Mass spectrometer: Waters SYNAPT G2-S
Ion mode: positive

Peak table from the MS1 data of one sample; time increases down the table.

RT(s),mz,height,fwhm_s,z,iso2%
763,153.101,3.7e2,64,-,-
763,396.868,2.8e2,43,-,-
763,171.062,2.7e2,84,-,-
763,141.982,2.5e2,51,-,-
763,207.094,2.5e2,56,-,-
763,100.075,1.9e2,40,-,-
767,759.208,1.0e3,20,1,-
767,175.130,6.3e2,53,-,-
767,779.143,6.1e2,28,-,-
767,719.512,4.9e2,53,-,-
767,189.050,4.4e2,96,-,-
767,192.111,3.8e2,100,-,-
767,120.080,3.0e2,208,-,-
767,124.075,3.0e2,76,-,-
767,221.160,2.5e2,28,-,-
771,201.072,1.4e3,248,-,-
771,758.212,9.8e2,40,1,69
771,152.117,7.7e2,209,-,-
771,780.141,6.0e2,20,1,-
771,165.101,5.0e2,89,-,-
771,118.065,3.9e2,129,-,-
771,289.066,3.5e2,40,-,-
771,562.794,3.1e2,33,-,-
774,122.096,1.8e3,237,-,-
774,138.102,1.2e3,168,-,-
774,271.186,9.2e2,35,-,-
774,108.080,6.2e2,92,-,-
774,136.021,5.9e2,56,-,-
774,313.231,3.6e2,44,-,-
774,255.116,3.6e2,73,-,-
774,150.090,3.3e2,36,-,-
774,286.950,3.1e2,40,-,-
774,329.195,2.2e2,20,-,-
779,483.173,1.5e3,23,-,-
779,243.118,1.3e3,225,-,-
779,354.281,1.2e3,68,-,-
779,144.080,8.5e2,80,-,-
779,150.976,5.4e2,45,-,-
779,304.297,5.2e2,68,-,-
779,188.116,4.2e2,69,-,-
